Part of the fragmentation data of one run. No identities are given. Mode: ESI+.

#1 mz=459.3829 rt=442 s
Mass;Height
105.0701;17
107.0858;31
109.1013;51
111.1171;11
119.0855;27
121.1012;34
123.1168;29
133.1011;46
135.1166;30
137.1323;17
145.1010;11
147.1167;42
149.1325;26
151.1481;11
153.0907;12
161.1321;24
163.1476;20
167.1062;12
175.1482;12
177.1636;14
179.1068;20
187.1476;12
189.1635;100
191.1792;37
193.1223;29
203.1793;55
207.1374;14
217.1946;18
221.1901;22
231.1741;15
231.2104;11
249.1844;34
287.2358;32
423.3623;29
441.3721;71
459.3827;19

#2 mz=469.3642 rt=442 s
Mass;Height
107.0862;8
109.1014;34
119.0862;8
121.1013;14
123.1170;39
133.1015;10
135.1169;16
137.1323;77
145.1004;6
147.1174;10
149.1324;14
151.1484;4
159.1171;3
161.1321;15
163.1485;3
171.1163;15
173.1324;25
175.1483;10
177.1642;12
179.1801;12
185.1322;6
187.1478;8
189.1643;11
191.1800;9
199.1492;9
201.1641;21
203.1781;13
213.1640;8
215.1803;4
227.1798;7
231.1385;9
241.1954;4
351.3038;23
391.3381;8
409.3449;29
469.3680;100

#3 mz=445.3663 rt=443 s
Mass;Height
105.0700;14
107.0854;33
109.1014;55
111.1170;20
113.0599;19
119.0859;21
121.1012;28
123.1167;33
125.0597;39
126.0632;14
133.1009;24
135.1169;28
137.1329;22
143.0703;26
145.1013;35
147.1167;73
149.1321;40
159.1167;35
161.1321;29
163.1478;21
165.1271;22
173.1318;22
185.1323;15
187.1475;22
193.1219;39
199.1482;21
201.1639;20
213.1639;15
233.2261;13
241.1940;36
245.1529;24
287.2003;14
381.3510;100
399.3612;33
409.3462;45
427.3564;65

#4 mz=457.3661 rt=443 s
Mass;Height
107.0857;5
109.1013;9
119.0855;4
121.1011;8
123.1168;13
133.1009;5
135.1168;7
137.1323;33
149.1323;6
151.1478;5
165.0907;6
175.1479;16
177.1631;5
179.1063;4
189.1634;4
191.1792;5
193.1216;5
203.1794;5
217.1945;5
221.1532;10
241.1935;4
243.2101;39
245.2261;8
255.2109;4
287.2002;4
289.2156;6
301.2155;26
303.2309;14
315.2317;7
329.2466;5
343.2627;5
393.3508;14
411.3614;43
421.3456;12
439.3563;100
457.3693;6

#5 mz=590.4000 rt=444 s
Mass;Height
121.0641;2
133.0858;13
173.8868;2
177.1134;2
183.0290;3
211.0228;10
221.1377;2
239.0188;3
257.0287;100
349.2892;2
360.0210;2
590.4037;28

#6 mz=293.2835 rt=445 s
Mass;Height
107.0857;33
109.1013;27
111.1171;12
119.0857;3
121.1013;29
123.0257;1
123.1168;9
125.0964;2
133.1013;2
135.1167;100
137.0958;3
137.1326;3
145.1010;2
149.0960;5
149.1321;31
151.1118;21
151.1474;2
153.1264;2
159.1165;3
163.1115;3
163.1479;34
177.1267;3
177.1635;16
183.0422;1
191.1794;3
205.1932;1
257.1887;2
275.1999;8
275.2724;8
293.2832;11

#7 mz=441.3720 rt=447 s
Mass;Height
105.0701;10
107.0857;33
109.1014;68
111.1170;14
119.0855;19
121.1012;41
123.1168;39
133.1012;26
135.1166;30
137.1325;18
147.1166;27
149.1324;32
159.1168;9
161.1321;26
163.1115;12
163.1479;19
175.1478;21
177.1635;17
187.1475;10
189.1635;21
191.1792;16
201.1630;11
203.1792;100
205.1583;28
205.1949;11
215.1794;10
217.1947;41
219.1740;11
221.1896;11
231.2101;11
245.2255;11
259.2054;11
313.2516;8
327.2681;13
423.3619;38
441.3766;59

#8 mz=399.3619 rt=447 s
Mass;Height
105.0701;19
107.0857;20
109.1014;43
111.1167;10
119.0856;18
121.1014;21
123.1170;24
131.0853;7
133.1010;23
135.1169;24
137.1324;14
145.1008;20
147.1170;33
149.1324;27
151.1479;7
159.1166;76
161.1326;42
163.1480;14
173.1321;37
175.1486;11
177.1270;14
184.0729;7
187.1480;19
189.1642;6
199.1325;18
199.1485;17
201.1638;18
213.1624;26
215.1786;7
227.1787;7
241.1945;16
247.2399;11
255.2098;18
273.2562;6
381.3514;100
399.3622;17

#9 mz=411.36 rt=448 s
Mass;Height
105.0702;18
107.0857;30
109.0649;46
109.1014;58
111.1168;19
119.0856;22
121.1011;34
123.1167;45
127.0752;19
133.1007;38
135.1168;44
137.1326;28
145.1007;30
147.1164;48
149.1323;42
157.1011;47
159.1169;47
161.1321;52
163.1481;32
171.1168;19
173.1324;27
175.1118;25
175.1481;22
185.1321;19
187.1484;17
189.1635;18
191.1794;17
197.1322;24
199.1480;23
201.1636;26
211.1465;30
213.1635;25
215.1792;22
253.1938;28
271.2050;21
393.3524;100

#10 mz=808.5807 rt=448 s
Mass;Height
107.0857;1
109.1014;4
111.1168;2
121.1012;3
123.1171;2
133.0861;2
135.1165;3
146.9815;100
149.1326;1
164.9924;1
247.2409;2
265.2521;6
467.2521;8
504.3422;2
603.5335;24
625.5154;33
749.5087;2
808.5828;11

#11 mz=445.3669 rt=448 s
Mass;Height
107.0857;49
109.1014;62
111.1170;32
119.0855;23
121.1012;46
123.1168;47
131.0854;29
133.1010;31
135.1166;40
137.1324;24
145.1009;42
147.1165;42
149.1325;30
159.1167;42
163.1480;28
171.1165;26
173.0961;26
173.1321;29
187.1476;25
199.1476;30
215.1427;23
227.1427;25
227.1785;27
241.1951;24
245.1531;29
247.2418;33
251.1790;41
255.1739;33
259.1688;22
269.1893;62
273.1841;42
287.2000;100
381.3510;41
391.3344;39
409.3457;68
427.3554;84

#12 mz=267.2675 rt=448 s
Mass;Height
107.0865;3
109.1014;100
111.1170;20
123.1168;21
137.1329;4
165.1283;2
167.1058;3
209.1172;4

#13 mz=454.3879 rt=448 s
Mass;Height
107.0856;6
109.1014;24
113.0593;4
119.0856;12
121.1014;9
123.1165;7
133.1009;2
135.1167;5
137.0961;21
137.1322;6
154.1224;30
155.1064;100
156.1378;5
178.1219;3
187.1473;2
196.1331;17
226.1426;5
230.1248;2
252.2691;8
264.2682;49
265.2519;18
282.2787;28
298.1878;5
300.2886;22
388.3575;11
394.3166;4
400.3575;6
406.3655;5
408.3322;8
413.2645;13
418.3170;6
418.3668;25
436.3267;35
436.3782;42
447.3461;2
454.3893;16

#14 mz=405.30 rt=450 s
Mass;Height
109.1010;4
121.1013;2
149.0571;79
149.1325;2
157.1022;2
161.1322;3
173.1313;3
187.1484;3
201.1633;3
371.1986;2
405.2946;100

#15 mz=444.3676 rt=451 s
Mass;Height
109.1014;15
111.1169;7
113.0598;5
115.0755;9
123.1168;10
125.0597;100
125.1326;1
131.0703;1
137.1323;5
143.0701;65
151.1480;2
165.1634;1
249.2565;3
267.2675;7
285.2774;1

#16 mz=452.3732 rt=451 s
Mass;Height
109.1013;3
119.0853;2
137.0957;2
154.1223;5
155.1064;10
180.1380;3
196.1329;12
210.1477;3
262.2527;4
280.2639;2
404.3512;15
416.3521;9
434.3620;100

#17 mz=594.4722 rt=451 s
Mass;Height
105.0702;4
107.0858;8
109.1014;20
111.1169;7
119.0856;6
121.1011;9
123.1169;9
125.1328;4
133.1009;9
135.1166;25
137.1325;5
147.1165;34
149.1324;17
151.1479;7
161.1322;35
163.1481;9
165.1634;5
175.1477;21
177.1638;3
189.1635;13
201.1636;5
203.1793;14
215.1791;12
217.1945;5
229.1946;7
233.2260;3
243.2102;15
247.2415;4
257.2256;11
261.2579;6
275.2728;4
285.2567;3
287.2727;8
301.2882;5
315.3029;6
397.3820;100

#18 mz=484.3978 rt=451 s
Mass;Height
105.0700;4
107.0857;55
109.0647;2
109.1013;100
111.0805;23
121.1011;2
123.1168;80
125.0962;4
133.1007;10
135.1167;2
137.1324;1
142.1223;5
151.1113;14
164.1138;1
167.1064;2
169.1220;16
181.1217;1
184.1330;6
193.1216;2
210.1480;6
228.1588;15
277.8488;1
282.2782;2
298.2739;2
316.2832;2
380.3519;2
398.3620;14
431.8521;1
447.3488;2
466.3867;8
484.4001;37

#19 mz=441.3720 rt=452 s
Mass;Height
107.0858;32
109.1014;50
111.1170;15
119.0856;20
121.1012;38
123.1169;28
133.1009;26
135.1167;35
137.1324;16
147.1165;26
149.1323;29
161.1323;27
163.1113;14
163.1479;30
175.1479;25
177.1635;28
189.1635;25
191.1792;30
193.1584;12
203.1791;63
205.1585;34
205.1944;21
215.1794;11
217.1945;36
219.1743;15
221.1896;30
231.1742;11
231.2098;22
245.2257;19
257.2264;11
259.2420;11
271.2396;12
285.2545;11
313.2514;12
405.3517;32
423.3619;100

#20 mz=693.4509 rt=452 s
Mass;Height
109.1013;1
125.0961;3
171.1015;1
189.1124;5
193.0831;2
211.0939;22
211.1140;1
227.1273;13
249.1096;6
415.2310;1
437.2137;23
483.3669;5
505.3491;44
693.4524;100

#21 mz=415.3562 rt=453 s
Mass;Height
107.0857;3
109.1013;5
111.1169;2
121.1011;3
123.1167;3
133.1010;3
135.1166;3
137.1322;2
145.1008;3
147.1165;3
149.0959;2
149.1322;2
157.1009;4
159.1165;5
161.1321;2
163.1112;2
163.1479;2
171.1162;2
173.1322;2
175.1114;9
177.1270;2
185.1320;2
187.1478;2
189.1268;2
199.1477;2
201.1269;2
211.1478;2
213.1634;2
215.1431;2
229.1582;3
239.1786;2
253.1945;3
271.2043;3
379.3352;12
397.3455;23
415.3560;100

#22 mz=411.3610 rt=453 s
Mass;Height
105.0701;17
107.0859;12
109.0650;100
109.1014;61
111.1168;20
119.0856;14
121.1013;21
123.1170;29
127.0754;31
131.0853;6
133.1010;19
135.1167;17
137.1322;18
145.1009;7
147.1169;22
149.1324;17
151.1481;5
157.1011;20
159.1167;19
161.1324;26
171.1163;11
173.1328;14
175.1106;5
175.1478;11
185.1322;6
187.1483;7
189.1635;6
197.1320;5
201.1636;5
211.1470;6
213.1634;6
215.1784;6
239.1791;10
253.1939;14
393.3520;39
411.3637;84

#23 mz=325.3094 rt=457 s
Mass;Height
101.0601;7
107.0858;55
109.1015;59
111.0806;52
111.1170;40
113.0961;4
115.0755;40
121.1013;70
123.1170;37
125.0962;56
125.1327;13
129.0910;32
135.1167;87
137.1324;17
139.1116;81
143.1064;19
149.1323;100
151.1481;6
153.1272;64
157.1226;13
159.1163;4
163.1480;83
167.1429;40
171.1372;12
177.1636;51
181.1585;32
185.1536;7
191.1790;32
195.1743;16
205.1945;19
209.1906;14
219.2103;19
223.2056;11
233.2266;17
251.2372;8
289.2874;16

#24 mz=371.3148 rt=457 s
Mass;Height
101.0600;53
111.0442;81
129.0546;100
147.0649;39
285.0091;1

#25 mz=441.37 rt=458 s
Mass;Height
107.0858;21
109.1014;43
111.1169;16
119.0858;15
121.1012;29
123.1169;24
133.1013;16
135.1167;30
137.1323;20
147.1165;20
149.1322;20
159.1164;12
161.1322;19
163.1478;19
173.1321;13
175.1479;22
177.1634;17
187.1481;15
189.1635;16
191.1789;22
201.1634;27
203.1431;13
203.1793;12
205.1951;14
215.1788;13
217.1952;12
219.1740;13
231.2104;29
257.2259;14
267.2101;12
269.2248;19
271.2412;12
295.2419;11
405.3504;45
423.3618;100
441.3726;37

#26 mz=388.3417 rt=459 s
Mass;Height
101.0600;33
111.0442;63
129.0546;100
147.0649;51

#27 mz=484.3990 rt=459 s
Mass;Height
101.0236;1
101.0600;56
105.0701;16
107.0858;5
109.0650;1
109.1013;5
111.0806;7
113.0598;47
117.0554;1
119.0492;3
119.0853;9
121.1013;2
123.0803;3
123.1168;4
125.0598;9
125.0965;1
127.0755;1
129.0546;26
131.0699;4
131.0856;2
133.0651;1
133.1011;68
135.0804;1
135.1172;1
137.1321;2
142.0776;3
147.1166;28
149.0958;4
151.1115;22
157.1009;23
165.1272;19
175.1115;87
193.1220;100
211.1123;2
211.1325;49
447.3452;5

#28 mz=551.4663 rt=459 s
Mass;Height
105.0703;14
107.0857;29
109.1014;70
111.0806;9
111.1171;8
119.0856;24
121.1012;32
123.1167;20
125.0958;16
131.0853;8
133.1009;21
135.1167;24
137.0961;37
139.1113;20
147.1168;16
149.1322;26
151.1114;21
155.1063;12
159.1164;11
161.1326;27
163.1112;9
163.1476;9
165.1273;13
171.1166;9
173.1169;14
177.1270;23
179.1418;16
181.1214;10
221.1527;9
231.2100;13
241.1944;11
249.2209;28
259.2044;15
277.2155;100
295.2263;34
447.3477;12

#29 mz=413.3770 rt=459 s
Mass;Height
105.0700;16
107.0858;12
109.1013;18
111.1170;9
119.0855;11
121.1010;10
123.1168;15
131.0854;9
133.1009;18
135.1167;15
137.1321;8
145.1009;22
147.1164;31
149.1320;16
159.1166;83
161.1324;44
163.1480;7
171.1169;6
173.1324;34
175.1478;15
177.1272;16
185.1324;8
187.1478;22
191.1427;7
199.1479;20
201.1634;15
213.1635;23
215.1791;8
227.1776;11
231.1742;8
241.1942;13
247.2416;7
255.2099;28
301.1419;15
395.3666;100
413.3757;21

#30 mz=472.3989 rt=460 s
Mass;Height
107.0859;1
109.1014;4
111.0806;100
113.0598;21
121.1013;1
123.1167;3
125.0593;1
135.0802;5
153.0908;70
171.1015;2
267.2678;2
447.3444;2

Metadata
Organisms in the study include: Homo sapiens, Felis catus
Instrument: qExactive
This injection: method: C18 reversed phase, positive mode, QExactive, data-dependent MS/MS; extract: 70% methanol swab extract
Project: Fermentation Festival Samples GNPS
Repository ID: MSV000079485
